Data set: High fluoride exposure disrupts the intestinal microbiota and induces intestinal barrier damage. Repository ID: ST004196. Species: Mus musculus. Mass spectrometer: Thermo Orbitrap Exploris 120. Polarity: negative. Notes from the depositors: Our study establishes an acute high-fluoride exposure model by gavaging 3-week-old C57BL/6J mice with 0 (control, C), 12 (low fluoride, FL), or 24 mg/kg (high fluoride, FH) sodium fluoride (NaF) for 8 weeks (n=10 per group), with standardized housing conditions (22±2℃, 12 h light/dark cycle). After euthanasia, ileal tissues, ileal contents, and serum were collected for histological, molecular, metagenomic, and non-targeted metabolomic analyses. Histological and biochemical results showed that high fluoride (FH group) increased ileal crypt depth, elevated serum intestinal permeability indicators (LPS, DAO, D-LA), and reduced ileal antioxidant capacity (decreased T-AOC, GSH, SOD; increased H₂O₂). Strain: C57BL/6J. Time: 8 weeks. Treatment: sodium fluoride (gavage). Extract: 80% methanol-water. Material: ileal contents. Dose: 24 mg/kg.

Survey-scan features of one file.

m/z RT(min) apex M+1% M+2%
435.2742 4.86 6.9e5 33 -
593.3688 4.87 1.0e6 38 29
309.2063 4.87 6.2e5 - -
535.2543 4.87 5.3e5 - -
777.4777 4.87 2.5e6 47 -
958.6030 4.87 2.5e6 60 -
506.3476 4.87 1.6e6 33 -
311.2221 4.87 7.9e5 - -
255.1596 4.87 5.6e5 - -
465.3217 4.87 5.5e5 - -
607.4195 4.87 4.6e5 - -
473.2514 4.87 1.4e6 39 -
553.1942 4.87 1.0e6 35 -
702.8878 4.87 6.7e5 91 -
90.1712 4.87 6.7e5 - -
534.2862 4.87 6.4e5 - -
571.2899 4.87 5.6e5 - -
635.3425 4.87 5.1e5 - -
637.3568 4.87 4.2e5 - -
535.2896 4.87 4.2e5 - -
468.2593 4.88 3.3e6 28 -
847.5114 4.88 1.4e6 57 -
500.2531 4.88 1.3e6 - -
647.3415 4.88 1.1e6 - -
491.7543 4.88 1.1e6 - -
605.1136 4.88 1.0e6 53 -
423.2740 4.88 8.8e5 - -
343.2481 4.88 5.1e5 - -
494.2939 4.88 4.7e5 - -
835.5319 4.88 4.3e5 - -
90.3951 4.88 1.6e6 - -
849.5238 4.88 1.6e6 59 -
703.8939 4.88 1.5e6 87 -
471.3104 4.88 1.3e6 - -
475.2669 4.88 1.2e6 - -
521.2049 4.88 9.3e5 - -
536.3031 4.88 7.6e5 39 -
568.3302 4.88 7.3e5 55 -
621.3625 4.88 5.4e5 - -
381.1728 4.88 5.0e5 - -
779.4921 4.89 2.0e6 - -
960.6172 4.89 1.9e6 64 -
315.2534 4.89 1.9e6 - -
515.2847 4.89 1.2e6 - -
607.1291 4.89 1.2e6 - -
311.1853 4.89 9.9e5 - -
879.5991 4.89 8.4e5 - -
880.6005 4.89 7.9e5 - -
555.2111 4.89 7.6e5 - -
359.1887 4.89 6.6e5 - -
906.5729 4.89 3.3e6 43 -
237.1125 4.89 8.8e5 - -
871.5857 4.89 8.6e5 - -
886.5504 4.89 4.2e5 - -
854.5402 4.90 2.1e6 - -
696.9055 4.90 1.6e6 - -
909.5492 4.90 1.6e6 - -
407.2436 4.90 1.5e6 - -
934.5022 4.90 1.0e6 - -
113.3215 4.90 9.7e5 - -
102.9317 4.90 8.7e5 - -
880.5321 4.90 7.7e5 - -
705.9070 4.90 2.6e6 - -
505.2099 4.90 1.4e6 - -
447.2596 4.90 4.7e5 - -
869.5741 4.91 2.0e6 80 -
90.9535 4.91 1.6e6 - -
706.4060 4.91 1.1e6 - -
814.9578 4.91 8.9e5 - -
239.0592 4.91 8.3e5 - -
818.6259 4.91 7.2e5 - -
878.5642 4.91 7.1e5 - -
399.1837 4.91 4.8e5 - -
203.8941 4.91 2.2e6 - -
910.0495 4.91 1.5e6 - -
939.5841 4.91 9.1e5 - -
839.5565 4.91 7.6e5 - -
203.8875 4.91 6.5e5 - -
816.6984 4.92 1.8e6 - -
909.0427 4.92 1.6e6 - -
697.4079 4.92 1.5e6 - -
204.1449 4.92 1.2e6 - -
855.5492 4.92 6.2e5 - -
99.9257 4.92 5.4e5 - -
101.9335 4.92 3.0e6 - -
933.4987 4.92 1.9e6 - -
915.4878 4.92 1.8e6 53 -
816.5127 4.92 1.3e6 - -
893.5741 4.92 5.6e5 - -
557.3351 4.92 5.0e5 - -
142.9286 4.93 1.3e6 - -
509.2670 4.93 1.2e6 - -
204.1386 4.93 7.0e5 - -
117.0191 4.93 6.8e5 - -
453.0349 4.93 6.4e5 - -
523.2204 4.93 1.2e6 - -
113.3224 4.93 1.1e6 - -
454.2463 4.93 9.8e5 - -
887.6228 4.93 8.2e5 - -
568.3307 4.93 6.8e5 - -
501.2616 4.94 3.6e6 38 -
837.5488 4.94 3.4e6 49 -
493.7644 4.94 1.0e6 - -
895.5923 4.94 8.3e5 - -
697.9061 4.94 7.1e5 - -
565.2459 4.94 6.7e5 - -
879.5273 4.94 1.5e6 - -
499.7509 4.94 6.9e5 - -
372.1836 4.94 5.2e5 - -
465.3214 4.94 2.3e6 38 -
917.4912 4.94 9.2e5 - -
423.1838 4.94 8.5e5 - -
932.5862 4.94 8.1e5 47 -
891.5579 4.94 7.5e5 - -
495.2958 4.94 7.3e5 - -
497.3114 4.94 4.7e5 - -
555.3186 4.95 1.7e6 - -
475.2666 4.95 1.5e6 - -
536.3008 4.95 8.6e5 - -
301.1472 4.95 6.2e5 - -
399.1834 4.95 6.2e5 - -
955.4864 4.95 6.0e5 - -
441.2404 4.95 4.5e5 - -
117.9284 4.95 3.6e6 - -
607.1292 4.95 1.5e6 38 -
745.2518 4.95 1.4e6 44 -
555.2102 4.95 1.3e6 21 23
515.2843 4.95 1.2e6 - -
277.7695 4.95 7.3e5 - -
621.3622 4.95 4.9e5 - -
315.2533 4.96 3.2e6 20 -
797.5561 4.96 1.6e6 59 -
693.2833 4.96 1.1e6 51 -
88.8421 4.96 1.0e6 - -
347.2067 4.96 8.0e5 - -
298.1157 4.96 5.8e5 - -
88.9536 4.96 4.7e5 - -
661.2750 4.96 4.5e5 - -
525.3025 4.96 1.9e6 24 8
217.8535 4.96 1.3e6 - -
487.3055 4.96 9.4e5 - -
479.2649 4.96 5.4e5 - -
287.6112 4.96 4.7e5 - -
603.3158 4.96 4.3e5 - -
781.5595 4.96 4.3e5 - -
492.7625 4.97 2.6e6 64 -
484.7648 4.97 7.6e5 49 -
649.1949 4.97 5.0e5 65 -
985.6520 4.97 4.3e5 - -
491.2096 4.97 3.4e6 35 10
471.2413 4.97 2.5e6 29 -
509.2209 4.97 1.7e6 38 -
427.2611 4.97 1.3e6 29 37
496.2731 4.97 8.7e5 48 -
518.3477 4.97 8.0e5 32 -
591.1345 4.97 7.8e5 54 -
525.2702 4.97 7.7e5 29 -
427.1420 4.97 7.7e5 25 -
512.3035 4.97 7.5e5 - -
459.2721 4.97 7.1e5 36 -
821.5536 4.97 6.1e5 50 -
688.9076 4.97 5.8e5 86 -
425.3015 4.97 5.7e5 - -
819.5539 4.97 5.3e5 66 -
629.3341 4.97 4.4e5 - -
117.9284 4.98 3.4e6 - -
311.2221 4.98 1.9e6 24 -
647.3413 4.98 1.6e6 42 -
596.3617 4.98 9.5e5 44 -
512.2689 4.98 8.1e5 - -
313.2378 4.98 6.7e5 - -
279.7664 4.98 6.0e5 - -
316.7783 4.98 5.3e5 - -
632.3002 4.98 5.1e5 23 -
432.2205 4.98 4.7e5 - -
295.6085 4.98 1.3e6 33 -
594.2404 4.98 1.3e6 30 14
539.2152 4.98 1.1e6 27 41
467.2641 4.99 7.9e5 26 -
234.8194 4.99 5.5e5 - -
409.3167 4.99 4.3e5 - -
411.2856 4.99 4.3e5 - -
305.1240 4.99 1.8e6 35 -
207.9938 4.99 5.0e5 - -
607.4201 4.99 4.2e5 47 -
552.3319 5.00 2.2e6 40 -
609.3634 5.00 1.8e6 43 12
297.6149 5.00 1.3e6 - -
763.4263 5.00 7.1e5 56 -
596.3231 5.00 4.6e5 42 -
652.2576 5.00 4.4e5 53 -
509.3109 5.00 4.3e5 - -
260.1082 5.00 4.4e5 - -
625.3583 5.01 1.2e6 35 -
444.2783 5.01 6.2e5 - -
527.2674 5.01 3.4e6 32 -
362.2902 5.01 3.3e6 23 -
448.3057 5.01 1.5e6 27 -
352.2615 5.01 1.2e6 20 32
724.5717 5.01 6.0e5 44 -
385.2373 5.01 5.2e5 - -
495.3316 5.01 4.7e5 - -
505.3162 5.02 1.3e6 33 -
349.2140 5.02 3.4e6 19 29
526.3215 5.02 1.9e6 31 -
449.1395 5.02 5.2e5 - -
385.1908 5.02 4.6e5 - -
557.3001 5.02 4.3e5 56 -
556.3392 5.03 1.3e6 29 41
928.6498 5.03 1.2e6 65 20
633.3996 5.03 1.1e6 40 -
517.3165 5.03 2.9e6 33 -
571.2366 5.03 4.9e5 42 -
70.1502 5.03 4.9e5 - -
329.2327 5.03 4.9e5 - -
412.3058 5.04 8.6e5 26 -
538.3521 5.04 8.0e5 - -
879.5976 5.04 5.3e5 57 -
371.2066 5.04 4.7e5 - -
293.1758 5.04 2.3e6 19 -
545.3138 5.05 3.2e6 39 -
407.3261 5.05 2.4e6 23 -
667.3245 5.05 4.3e5 - -
731.2725 5.05 2.7e6 42 13
513.2890 5.05 1.5e6 - -
70.1503 5.05 1.3e6 - -
907.5921 5.05 6.2e5 57 -
129.0554 5.05 6.1e5 - -
465.3217 5.05 5.6e5 - -
539.3566 5.05 4.8e5 - -
599.2307 5.06 1.1e6 49 -
115.9204 5.06 3.8e6 - -
962.6343 5.06 3.3e6 60 20
590.3242 5.06 1.7e6 38 35
622.3343 5.06 5.2e5 - -
889.5806 5.06 4.6e5 47 -
617.3429 5.06 4.6e5 - -
797.5560 5.07 3.2e6 55 -
779.5448 5.07 1.3e6 55 -
944.6241 5.07 1.2e6 62 26
489.1938 5.07 1.2e6 42 -
416.2907 5.07 8.6e5 45 -
574.2938 5.07 5.9e5 75 -
305.1751 5.07 5.3e5 - -
537.1993 5.07 4.2e5 - -
425.2453 5.07 2.6e6 29 27
452.2660 5.07 1.0e6 - -
491.7546 5.07 6.3e5 66 -
351.1818 5.07 4.9e5 - -
440.3013 5.07 4.5e5 - -
645.3268 5.08 1.1e6 37 -
434.3115 5.08 9.7e5 - -
639.3729 5.08 4.2e5 45 -
553.2679 5.09 6.9e5 37 -
283.0676 5.09 5.0e5 - -
825.6099 5.09 4.5e5 62 -
481.3384 5.09 4.2e5 - -
990.6886 5.09 4.2e5 - -
703.5140 5.09 3.1e6 51 -
433.2586 5.09 2.7e6 30 -
749.5782 5.09 1.9e6 50 10
729.2569 5.09 1.4e6 55 -
843.6199 5.09 1.4e6 48 -
719.5086 5.09 7.1e5 45 -
489.3214 5.09 6.4e5 45 -
868.5923 5.09 5.8e5 - -
945.5902 5.09 4.5e5 - -
381.2247 5.09 1.9e6 16 -
513.0880 5.09 1.6e6 47 -
453.7387 5.09 1.3e6 41 -
432.1368 5.09 1.2e6 29 32
474.0792 5.09 1.1e6 24 101
411.1681 5.09 1.0e6 - -
701.4989 5.09 8.0e5 45 -
295.1331 5.09 7.6e5 - -
376.2334 5.09 5.5e5 - -
483.3330 5.09 5.4e5 - -
483.2724 5.10 1.8e6 - -
647.3425 5.10 1.1e6 36 -
729.4075 5.10 6.7e5 42 44
649.4644 5.10 5.0e5 39 -
625.4675 5.10 4.4e5 - -
481.2989 5.10 4.3e5 - -
461.1681 5.10 1.4e6 25 44
387.2528 5.10 8.3e5 - -
605.3320 5.10 6.5e5 48 -
359.2065 5.11 1.5e6 21 -
459.3330 5.11 9.9e5 - -
293.2114 5.11 9.1e5 24 -
785.5555 5.11 7.7e5 45 -
503.3000 5.11 6.4e5 33 -
917.4729 5.11 4.3e5 65 -
635.3790 5.11 1.3e6 43 -
384.2743 5.11 7.9e5 - -
347.1982 5.11 7.7e5 19 20
499.1998 5.11 6.9e5 - -
411.1471 5.11 5.9e5 - -
398.1998 5.12 5.5e5 - -
484.2760 5.12 5.2e5 - -
517.3163 5.12 1.9e6 35 -
699.4676 5.12 9.8e5 38 -
447.3106 5.12 9.7e5 33 -
472.3138 5.12 9.0e5 - -
793.5092 5.13 2.0e6 55 17
623.3428 5.13 1.4e6 40 -
705.5298 5.13 9.7e5 40 -
421.1990 5.13 1.8e6 24 26
771.4523 5.13 1.8e6 54 13
448.2176 5.13 1.1e6 22 -
565.2470 5.13 1.0e6 39 -
493.3165 5.13 9.6e5 38 -
503.1581 5.13 8.5e5 40 -
489.7314 5.13 8.0e5 38 -
591.3528 5.13 7.8e5 49 -
637.3581 5.13 7.2e5 39 -
483.1528 5.13 5.2e5 - -
851.5486 5.13 5.1e5 57 -
511.3253 5.13 4.6e5 36 -
799.5716 5.14 1.3e6 50 19
777.5140 5.14 1.2e6 61 13
491.2099 5.14 8.1e5 37 -
783.5758 5.14 6.5e5 48 -
453.2098 5.14 6.4e5 - -
503.3218 5.14 5.4e5 31 -
551.2863 5.14 5.0e5 34 -
459.2721 5.14 5.2e5 27 -
427.2613 5.15 7.7e5 30 32
416.3010 5.15 5.8e5 - -
537.3424 5.15 4.2e5 43 -
309.2065 5.15 2.2e6 23 -
645.4936 5.15 2.0e6 39 11
480.2781 5.15 1.6e6 43 -
397.2221 5.15 5.9e5 30 -
421.2949 5.15 5.1e5 - -
637.3943 5.15 4.2e5 46 -
467.2996 5.16 1.6e6 32 -
511.2729 5.16 1.1e6 - -
723.3198 5.16 1.0e6 49 -
575.2853 5.16 7.6e5 51 -
781.5603 5.16 6.6e5 52 -
855.5963 5.16 5.3e5 46 -
745.4183 5.16 4.7e5 42 -
849.5356 5.16 4.3e5 - -
871.5922 5.16 7.4e5 47 -
797.5577 5.16 6.6e5 - -
779.5455 5.16 5.4e5 78 -
491.7547 5.16 4.7e5 52 -
462.3207 5.16 4.5e5 - -
563.2308 5.17 3.3e6 36 11
524.2317 5.17 1.3e6 - -
509.3112 5.17 1.3e6 27 -
405.2638 5.17 1.2e6 - -
489.1940 5.17 7.3e5 36 -
389.2687 5.17 6.7e5 - -
531.2945 5.17 4.7e5 - -
499.2836 5.17 1.1e6 38 31
462.2967 5.17 4.2e5 - -
426.3216 5.18 4.0e6 25 5
526.2469 5.18 1.3e6 29 -
227.1073 5.18 6.9e5 - -
445.2950 5.18 4.4e5 38 -
560.2313 5.18 2.0e6 42 8
411.3332 5.18 1.7e6 27 -
473.3269 5.18 5.6e5 32 -
442.0892 5.19 6.4e5 24 85
625.3947 5.19 4.3e5 - -
420.2486 5.19 4.3e5 32 -
479.3373 5.20 8.0e5 36 -
402.1435 5.20 4.8e5 - -
328.1613 5.20 4.3e5 - -
465.3210 5.20 4.2e5 - -
117.9284 5.20 3.2e6 - -
345.2096 5.20 6.7e5 18 -
281.2481 5.20 5.7e5 - -
429.1783 5.20 5.2e5 - -
381.1729 5.21 2.9e6 27 -
192.9284 5.21 8.0e5 - -
495.3322 5.21 4.7e5 - -
499.3077 5.21 1.3e6 36 -
731.2729 5.21 8.1e5 54 22
589.2831 5.21 7.6e5 - -
485.2906 5.22 1.6e6 33 -
400.1469 5.22 1.4e6 32 -
387.2529 5.22 4.6e5 - -
409.3428 5.23 8.6e5 31 -
283.1909 5.23 6.1e5 19 -
619.3480 5.23 1.8e6 38 -
653.3893 5.23 9.5e5 40 10
374.2902 5.23 6.0e5 20 -
917.4737 5.23 6.0e5 57 17
596.3221 5.24 1.4e6 35 8
660.1668 5.24 1.1e6 - -
404.3273 5.24 4.3e5 31 -
239.1284 5.24 1.9e6 14 -
407.3268 5.24 8.2e5 25 -
536.3369 5.24 4.2e5 - -
117.9284 5.24 3.3e6 - -
418.3060 5.24 6.6e5 30 -
384.2746 5.24 5.5e5 25 -
349.2142 5.25 9.7e5 19 31
